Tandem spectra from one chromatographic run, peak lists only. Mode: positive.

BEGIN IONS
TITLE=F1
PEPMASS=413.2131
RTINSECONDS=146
98.021 19
126.022 21
142.062 24
143.044 20
167.045 24
167.079 37
175.119 97
184.108 23
185.056 80
185.103 23
195.038 40
196.060 20
200.137 27
210.058 20
212.066 22
212.102 100
213.046 25
213.101 30
250.079 19
251.151 19
255.145 92
263.140 21
272.171 77
273.178 31
282.109 21
290.169 19
338.671 20
385.252 21
END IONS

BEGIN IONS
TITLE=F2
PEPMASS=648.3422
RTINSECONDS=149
180.102 12
187.107 100
212.127 26
216.123 33
217.126 12
229.094 15
234.134 19
246.124 13
256.134 12
263.174 25
274.138 42
275.179 13
284.159 12
291.175 30
293.185 34
311.195 23
321.177 26
339.191 15
357.200 14
367.192 19
378.202 33
390.214 14
408.211 20
409.215 12
426.229 14
467.241 17
564.302 14
595.315 12
END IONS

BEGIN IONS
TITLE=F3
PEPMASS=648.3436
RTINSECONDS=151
180.107 12
185.090 16
187.106 100
213.157 11
216.123 38
229.093 16
229.152 15
230.146 15
234.131 13
263.177 26
265.190 21
274.140 33
284.161 13
291.170 15
293.185 48
311.199 39
321.181 31
329.205 13
367.193 17
378.201 25
379.203 11
408.213 34
409.213 11
418.713 12
426.227 16
427.226 11
576.312 13
594.308 20
END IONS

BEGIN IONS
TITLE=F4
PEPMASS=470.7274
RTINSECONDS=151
98.058 22
125.073 23
126.091 20
138.057 22
143.046 25
163.040 20
165.052 23
167.079 20
175.118 35
185.054 100
187.104 22
195.039 19
195.078 37
203.062 46
212.104 38
230.149 22
231.062 32
255.142 62
272.170 43
296.169 26
298.681 21
299.178 25
309.115 22
338.672 35
339.180 23
368.222 28
385.252 34
442.238 21
END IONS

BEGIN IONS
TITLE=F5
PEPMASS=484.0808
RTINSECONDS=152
123.048 5
124.087 29
135.053 17
136.057 5
136.073 8
139.054 4
148.058 6
153.035 5
154.042 6
154.065 5
160.065 17
161.067 7
162.077 27
163.038 7
167.073 5
192.034 15
205.095 6
206.066 100
206.106 5
207.072 16
238.038 59
239.038 11
240.037 8
244.094 5
271.018 19
272.026 12
273.019 5
311.152 5
END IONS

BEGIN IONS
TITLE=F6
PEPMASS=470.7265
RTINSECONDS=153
122.024 20
129.101 41
139.085 21
158.091 36
167.046 22
168.041 25
175.119 44
177.064 25
184.106 30
185.054 69
185.114 28
187.109 28
195.075 67
203.064 45
212.103 100
213.105 20
217.092 20
229.154 23
231.057 33
232.067 21
255.143 57
272.171 65
280.163 20
338.675 21
385.258 22
395.230 21
425.200 21
430.215 20
END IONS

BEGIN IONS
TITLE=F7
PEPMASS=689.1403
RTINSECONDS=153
124.087 100
129.099 15
138.054 14
151.038 15
168.068 14
186.075 13
197.128 15
200.047 18
204.051 68
204.086 14
205.049 16
205.093 12
216.044 16
217.115 17
269.001 34
270.007 16
279.085 25
280.089 13
298.094 13
311.058 17
312.060 13
314.207 15
344.036 52
345.040 13
398.254 20
482.071 23
557.095 37
558.094 14
END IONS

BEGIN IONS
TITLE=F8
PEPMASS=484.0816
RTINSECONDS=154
108.054 5
110.067 6
123.056 6
124.086 32
125.091 5
135.053 44
136.078 6
140.077 5
150.056 6
154.043 5
160.060 8
162.077 17
163.083 4
185.066 7
188.055 11
192.031 13
206.067 100
207.069 8
217.113 5
235.112 5
238.039 61
239.041 7
240.056 10
267.106 5
271.019 31
272.024 8
273.153 6
484.076 6
END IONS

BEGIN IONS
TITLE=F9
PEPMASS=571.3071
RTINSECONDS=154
110.069 5
126.054 6
133.058 10
138.055 6
160.015 8
164.106 12
196.133 11
197.129 11
204.050 30
205.054 5
213.085 16
215.138 46
225.123 5
230.113 100
231.118 13
243.131 18
245.186 6
323.196 52
324.200 10
325.199 5
329.180 8
335.198 5
353.207 11
363.062 17
364.065 5
371.213 10
389.227 5
438.093 11
END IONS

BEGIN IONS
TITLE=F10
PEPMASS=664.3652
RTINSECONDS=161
126.055 19
138.054 14
139.039 11
144.066 9
152.854 9
167.116 18
167.145 9
195.111 26
197.128 11
204.084 16
213.123 14
229.150 10
230.094 12
274.087 12
274.138 38
291.166 9
294.180 17
295.095 9
295.125 11
327.158 12
339.134 10
371.191 100
372.195 16
373.198 13
390.049 9
391.234 19
392.235 10
664.364 92
END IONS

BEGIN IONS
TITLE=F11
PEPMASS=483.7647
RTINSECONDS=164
110.072 49
124.087 59
135.053 64
144.100 36
160.059 34
162.074 40
166.057 29
188.058 35
195.109 23
197.126 36
199.112 28
200.058 27
201.122 27
206.067 100
207.066 23
209.138 28
220.106 31
223.153 24
227.101 39
230.165 22
235.109 25
237.135 47
238.038 93
239.039 23
251.150 48
271.017 59
272.159 55
356.141 23
END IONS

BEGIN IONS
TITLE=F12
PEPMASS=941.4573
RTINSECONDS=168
126.056 8
138.055 17
168.064 16
186.077 15
187.106 11
204.087 51
217.120 10
276.319 8
294.182 32
295.182 10
318.165 16
331.120 10
351.214 11
366.142 9
377.218 17
395.227 59
396.231 15
428.177 10
449.171 8
528.182 16
611.339 100
612.339 32
624.297 18
707.336 11
725.344 59
726.350 18
727.353 9
941.456 35
END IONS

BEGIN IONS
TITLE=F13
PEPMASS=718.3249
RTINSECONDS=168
126.054 12
138.055 14
166.080 5
168.064 10
181.093 8
185.092 7
186.074 5
199.104 7
201.123 35
202.126 6
204.086 13
205.085 11
213.090 25
229.117 25
274.095 8
298.139 25
302.133 100
303.137 17
316.148 7
318.162 6
381.174 5
399.187 26
400.196 5
403.182 9
404.186 5
664.278 6
682.296 6
718.318 9
END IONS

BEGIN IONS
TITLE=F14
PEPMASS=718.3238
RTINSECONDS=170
126.060 5
138.056 9
141.105 6
168.069 7
171.074 7
171.115 5
185.092 10
186.080 7
187.076 5
188.071 8
201.124 28
204.087 9
205.084 9
213.086 25
214.093 5
229.117 26
276.134 5
284.126 6
298.140 19
302.133 100
303.137 17
304.143 5
316.146 6
399.186 13
400.200 5
403.180 8
454.194 7
718.316 6
END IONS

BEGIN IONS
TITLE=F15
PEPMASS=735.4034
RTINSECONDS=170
126.055 4
141.103 5
144.065 4
169.097 20
170.099 4
177.084 5
195.111 4
200.047 5
217.120 6
263.141 4
266.150 16
266.188 5
274.140 22
294.179 6
337.224 9
365.217 11
371.191 100
372.065 4
372.195 16
373.199 5
463.273 4
567.309 6
664.362 6
735.399 21
END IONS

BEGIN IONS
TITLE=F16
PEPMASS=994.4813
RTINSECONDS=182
138.054 4
168.063 5
204.088 10
212.141 4
260.080 4
274.138 6
294.181 15
295.183 5
371.191 100
372.194 20
373.200 4
409.210 5
428.176 5
624.296 15
625.302 6
664.364 32
665.367 14
994.482 16
END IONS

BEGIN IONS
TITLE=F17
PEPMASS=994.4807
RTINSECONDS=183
126.053 5
138.055 8
168.068 4
186.079 5
204.088 10
212.138 4
233.029 5
266.185 5
294.180 26
366.138 5
371.191 100
372.196 22
373.197 4
624.299 16
625.299 10
664.364 36
665.365 19
666.368 6
994.482 13
END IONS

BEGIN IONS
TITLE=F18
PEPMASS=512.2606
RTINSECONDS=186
120.082 24
129.104 21
155.082 22
171.078 24
171.148 24
186.123 27
187.107 33
197.127 21
198.091 29
212.129 36
213.123 56
214.120 44
233.167 20
254.002 20
261.160 21
264.122 45
265.125 20
281.149 44
285.123 21
299.994 23
311.176 100
312.178 42
316.110 30
334.121 40
335.119 23
359.193 26
360.196 23
428.216 43
END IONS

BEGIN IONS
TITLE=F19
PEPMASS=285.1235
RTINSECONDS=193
121.066 10
129.109 12
131.070 15
135.075 15
139.954 9
140.070 13
140.985 9
143.125 9
144.083 16
148.117 9
152.014 13
159.089 16
160.076 9
161.092 9
167.037 100
168.041 10
169.056 9
169.089 11
170.057 11
189.095 10
192.083 11
198.088 10
198.983 13
199.004 10
208.049 9
218.050 9
235.047 9
236.093 9
END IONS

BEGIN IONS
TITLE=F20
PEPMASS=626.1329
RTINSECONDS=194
126.057 5
140.015 10
152.056 11
171.988 7
198.003 11
204.050 66
205.054 9
208.028 6
213.997 7
236.023 13
238.039 17
279.081 5
300.159 5
311.052 10
377.047 38
378.053 4
391.061 6
401.046 7
415.217 7
419.059 100
420.061 29
421.054 8
494.090 35
495.089 11
496.090 8
623.031 39
624.033 13
626.131 6
END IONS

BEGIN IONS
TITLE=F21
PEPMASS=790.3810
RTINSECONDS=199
144.064 7
155.083 9
186.074 7
204.084 7
223.103 6
230.114 8
243.132 10
256.125 7
264.134 10
284.123 17
285.125 9
292.128 8
293.130 6
294.143 19
295.129 6
301.073 7
304.132 6
312.155 19
322.138 27
332.139 26
340.152 17
397.211 9
415.216 100
416.217 15
706.342 7
736.349 17
737.359 7
790.382 9
END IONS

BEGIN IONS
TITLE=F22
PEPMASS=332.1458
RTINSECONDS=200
189.046 8
191.061 11
203.062 27
204.070 37
205.077 28
217.078 6
218.085 4
219.092 4
231.058 64
231.093 24
232.059 11
232.095 4
245.110 100
246.112 21
268.145 17
286.135 7
288.152 67
289.154 14
294.124 7
314.132 98
315.134 30
332.142 78
END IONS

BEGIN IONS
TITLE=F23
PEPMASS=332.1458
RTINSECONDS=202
189.046 10
189.082 4
191.061 13
203.062 31
204.069 45
205.077 34
217.078 7
218.085 5
219.092 5
227.102 5
229.077 4
231.058 71
231.092 26
232.060 16
232.095 5
245.110 100
246.112 24
268.144 20
286.134 8
288.152 69
289.154 17
294.124 10
314.133 100
314.710 4
315.133 40
332.142 85
END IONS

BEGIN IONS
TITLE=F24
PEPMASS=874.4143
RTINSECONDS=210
126.056 8
138.054 15
168.063 10
173.054 11
185.092 7
187.120 7
204.088 10
213.084 14
245.135 9
260.119 8
274.092 7
284.124 18
286.139 14
287.016 8
287.146 11
298.145 7
314.146 9
332.138 10
355.160 12
373.166 9
383.187 9
401.204 100
402.207 22
438.196 10
456.206 16
502.257 18
758.330 7
874.412 20
END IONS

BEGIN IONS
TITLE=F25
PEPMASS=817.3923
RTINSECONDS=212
126.054 7
168.064 7
185.090 15
201.122 16
204.085 10
213.085 37
229.117 26
284.124 29
285.126 8
298.139 22
304.147 7
316.147 8
371.190 9
381.171 6
383.191 17
399.187 18
400.191 6
401.202 100
402.207 18
417.201 12
440.250 15
502.250 12
589.272 6
664.290 7
672.330 6
682.303 8
701.316 6
817.392 16
END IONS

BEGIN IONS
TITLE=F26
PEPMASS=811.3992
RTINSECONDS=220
121.027 12
126.055 25
138.055 13
144.064 14
167.034 20
168.064 12
179.034 9
183.147 9
186.075 31
196.059 7
197.044 13
204.086 55
205.089 7
211.141 7
214.069 8
215.055 9
215.138 25
232.080 9
256.082 13
274.091 100
275.094 14
292.102 28
293.103 6
308.197 8
366.139 10
495.181 9
751.431 21
752.432 13
END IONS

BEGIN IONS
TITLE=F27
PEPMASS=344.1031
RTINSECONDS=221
110.069 48
120.078 20
137.064 12
159.086 14
161.098 16
183.091 18
185.162 11
189.092 11
199.133 15
212.022 11
215.028 14
216.034 15
216.129 12
221.025 18
223.071 13
229.150 14
231.052 23
232.027 11
234.118 16
253.076 11
256.052 18
257.072 39
265.102 15
275.081 38
298.096 11
326.094 100
327.097 18
344.102 34
END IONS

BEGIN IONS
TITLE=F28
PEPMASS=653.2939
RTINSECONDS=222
119.082 32
138.055 30
171.058 45
171.090 24
173.125 25
183.110 31
187.107 25
199.074 24
201.123 48
215.138 100
216.099 38
216.139 28
226.079 51
227.067 38
230.111 52
244.089 39
249.122 26
274.097 23
320.074 26
343.159 25
366.140 24
391.158 25
408.182 24
409.174 56
410.170 26
426.199 28
549.175 26
622.023 24
END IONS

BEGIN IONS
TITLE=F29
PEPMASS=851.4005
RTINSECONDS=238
215.137 14
312.192 100
313.194 15
413.240 15
456.183 4
486.183 6
797.378 7
END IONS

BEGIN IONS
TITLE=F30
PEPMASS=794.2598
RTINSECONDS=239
120.079 20
126.054 29
139.036 24
143.115 23
151.035 23
159.091 22
186.074 40
194.127 19
195.112 23
204.087 57
274.087 25
276.134 26
287.133 20
295.194 19
302.110 34
310.162 25
337.215 20
351.165 27
358.194 40
359.202 27
391.149 23
394.083 25
409.096 20
415.210 21
463.103 22
496.119 20
509.101 43
794.258 100
END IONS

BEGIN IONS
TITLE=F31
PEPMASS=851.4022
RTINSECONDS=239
195.110 4
215.138 13
312.191 100
313.194 14
357.143 4
371.187 6
375.153 4
413.242 6
414.245 4
486.186 6
END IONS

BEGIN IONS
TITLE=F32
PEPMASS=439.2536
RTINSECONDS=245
116.070 80
117.073 14
119.048 12
120.081 14
129.105 8
129.140 9
136.072 9
147.044 100
148.045 13
165.058 10
183.148 11
197.126 53
203.112 9
204.101 80
205.102 19
211.149 9
213.124 10
215.059 10
215.137 9
218.113 9
225.125 10
271.059 9
274.191 10
275.173 27
292.201 44
293.205 13
421.105 14
421.208 9
END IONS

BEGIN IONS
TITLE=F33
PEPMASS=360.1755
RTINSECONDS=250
105.073 13
131.084 13
161.061 18
189.044 15
199.181 16
207.050 12
217.039 69
217.109 18
218.040 16
231.058 24
247.079 17
249.120 12
251.094 12
252.075 16
254.053 12
258.070 14
259.050 14
261.119 13
264.135 15
270.193 13
278.096 15
287.147 15
305.151 16
308.105 14
331.169 15
344.104 100
357.664 21
360.179 22
END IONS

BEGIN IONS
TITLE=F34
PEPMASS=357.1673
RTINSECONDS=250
100.993 29
110.072 33
120.079 23
130.067 28
139.049 30
160.054 21
161.065 21
163.127 20
166.058 18
182.070 19
183.077 33
189.046 31
203.075 19
207.053 34
212.124 23
218.097 21
226.098 22
233.068 42
235.121 22
238.101 20
247.098 21
251.079 31
259.088 18
277.092 32
321.123 31
335.651 39
347.168 31
357.166 100
END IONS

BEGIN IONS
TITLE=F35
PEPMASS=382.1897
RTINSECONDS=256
120.081 27
133.085 40
177.056 13
183.076 19
206.095 16
207.052 14
218.043 13
238.120 13
258.185 13
263.127 26
264.127 26
277.098 16
282.125 22
303.141 24
305.159 27
318.115 14
331.168 15
347.163 46
348.166 21
349.186 32
350.177 16
357.671 23
375.195 18
376.202 18
379.180 16
379.680 38
380.178 19
382.190 100
END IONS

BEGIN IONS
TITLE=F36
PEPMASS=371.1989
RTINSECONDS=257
99.045 100
109.099 25
111.044 37
119.050 28
120.079 31
130.068 28
133.089 48
136.075 29
137.098 25
140.070 25
142.143 19
155.069 29
170.061 33
177.113 39
191.102 23
243.119 28
259.116 23
261.130 44
287.147 25
290.162 23
303.142 52
305.155 22
331.173 58
332.140 31
332.186 27
347.169 80
349.184 92
END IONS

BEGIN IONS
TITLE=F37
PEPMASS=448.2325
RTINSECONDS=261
103.057 9
120.081 100
121.084 10
123.048 8
129.101 40
136.077 11
140.011 9
140.049 7
169.063 8
170.062 13
175.104 7
175.123 9
185.130 7
204.104 7
217.084 11
225.114 7
229.153 21
230.158 8
235.107 15
242.106 9
244.161 8
245.077 13
263.102 9
273.111 9
276.170 10
299.130 8
332.139 9
389.156 8
END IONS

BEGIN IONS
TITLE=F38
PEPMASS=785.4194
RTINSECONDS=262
785.419 100
END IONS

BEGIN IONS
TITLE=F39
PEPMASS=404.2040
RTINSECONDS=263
111.045 4
133.090 4
162.065 4
162.096 5
189.044 5
207.060 4
233.072 13
238.091 5
259.117 7
261.129 4
277.097 4
278.110 4
287.150 5
303.139 7
305.151 6
306.160 4
331.174 4
347.169 10
348.169 4
349.183 5
357.171 7
380.180 4
393.212 9
401.195 5
401.698 11
402.199 7
402.694 6
404.204 100
END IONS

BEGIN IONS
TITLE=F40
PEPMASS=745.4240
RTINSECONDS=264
133.088 1
177.113 1
741.395 1
742.394 3
743.395 2
745.424 100
END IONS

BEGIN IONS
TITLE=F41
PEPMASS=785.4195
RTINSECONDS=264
133.085 1
147.041 1
155.072 1
163.044 1
175.095 1
177.114 1
178.116 1
204.086 1
207.094 1
221.140 1
224.104 1
314.129 1
315.136 1
332.149 1
372.228 1
530.110 1
766.442 1
781.561 1
782.957 1
785.419 100
END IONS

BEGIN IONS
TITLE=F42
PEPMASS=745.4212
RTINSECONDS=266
120.080 1
130.088 1
136.074 1
151.037 1
159.075 1
169.050 1
177.112 1
187.111 1
204.087 1
216.105 1
229.155 1
242.146 1
256.134 1
283.143 1
332.138 2
368.139 1
373.329 1
454.043 1
529.235 1
622.022 1
709.239 1
711.374 1
725.442 1
728.065 1
741.396 2
742.390 4
743.402 1
745.421 100
END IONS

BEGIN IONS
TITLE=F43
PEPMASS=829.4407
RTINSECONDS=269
133.085 1
808.466 1
829.441 100
END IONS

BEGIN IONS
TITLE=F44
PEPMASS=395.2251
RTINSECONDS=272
121.082 30
121.097 30
133.064 42
133.085 100
142.081 30
153.103 30
156.126 32
177.112 95
179.130 30
194.117 33
203.048 36
206.127 38
212.126 50
221.136 32
227.115 33
245.210 34
271.175 35
273.129 28
277.193 44
289.119 29
305.154 35
306.142 43
343.264 30
359.279 30
369.169 30
377.276 64
393.139 31
393.207 38
END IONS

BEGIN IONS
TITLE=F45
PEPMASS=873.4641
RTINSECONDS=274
133.086 1
175.096 1
177.112 1
204.086 1
215.137 1
217.118 1
394.210 1
853.497 1
869.504 1
873.465 100
END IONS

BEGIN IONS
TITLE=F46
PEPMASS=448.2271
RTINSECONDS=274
99.043 4
111.046 2
133.084 3
161.068 2
187.107 3
189.047 3
203.071 2
226.095 2
233.068 3
271.061 5
272.068 2
273.076 2
274.141 2
303.142 3
305.156 3
331.172 2
347.167 6
349.183 4
375.200 4
391.192 5
393.208 6
419.224 4
435.218 3
437.232 3
445.220 10
445.720 9
446.222 3
448.227 100
END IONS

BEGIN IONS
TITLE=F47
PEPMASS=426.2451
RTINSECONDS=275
99.045 24
102.068 19
111.042 43
125.059 16
133.085 100
137.057 21
144.077 56
145.016 28
155.070 29
166.088 30
177.110 44
183.078 20
188.100 18
189.044 27
196.086 20
207.052 41
218.098 22
233.070 51
240.113 28
251.077 36
262.122 22
268.165 32
277.093 56
293.147 21
321.120 26
365.152 16
381.190 16
403.204 50
END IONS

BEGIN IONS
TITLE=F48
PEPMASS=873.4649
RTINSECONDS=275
99.046 2
126.055 2
131.070 2
133.085 3
138.051 1
178.110 1
186.076 1
204.087 3
217.115 3
244.108 1
265.166 2
274.090 2
292.100 2
301.117 1
309.187 1
371.194 1
383.224 1
426.193 1
456.205 2
468.202 1
498.163 1
537.320 1
542.326 1
596.269 1
664.138 1
683.304 2
849.444 1
873.465 100
END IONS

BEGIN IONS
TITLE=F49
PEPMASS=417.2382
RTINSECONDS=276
102.068 12
117.088 10
120.080 16
131.065 10
133.004 8
133.085 100
144.075 33
151.073 9
163.038 13
166.090 21
177.111 75
178.117 16
179.115 8
199.096 10
205.089 9
207.073 9
221.139 16
243.120 10
255.148 10
261.125 9
299.133 9
314.126 8
333.143 8
347.178 8
349.181 8
391.190 9
END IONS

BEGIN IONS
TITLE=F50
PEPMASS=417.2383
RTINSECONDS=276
102.071 27
120.081 23
122.061 20
124.074 28
130.064 17
133.084 100
136.074 20
144.074 21
153.053 15
159.094 33
177.111 91
189.036 14
197.107 16
199.092 14
221.137 15
238.088 19
241.068 13
261.126 18
272.176 17
290.095 20
301.148 17
305.160 13
314.140 16
332.171 13
347.172 14
349.177 16
363.295 15
391.191 15
END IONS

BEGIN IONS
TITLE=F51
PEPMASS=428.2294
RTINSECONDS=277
99.044 16
120.081 14
122.063 19
133.085 16
141.100 16
144.076 17
167.073 17
169.099 12
173.092 12
188.065 14
189.043 14
194.864 11
199.094 12
207.050 12
211.120 11
215.142 13
221.099 16
236.057 14
240.178 11
250.148 15
251.150 21
268.165 21
270.753 12
385.214 15
404.713 12
425.216 25
425.723 13
428.229 100
END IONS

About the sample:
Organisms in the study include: Homo sapiens, Rattus norvegicus
Mass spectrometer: maXis
Preparation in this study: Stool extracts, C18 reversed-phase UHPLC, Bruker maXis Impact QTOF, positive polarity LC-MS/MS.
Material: stool
Method: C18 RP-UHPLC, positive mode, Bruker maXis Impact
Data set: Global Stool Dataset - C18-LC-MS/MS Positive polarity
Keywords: Stool
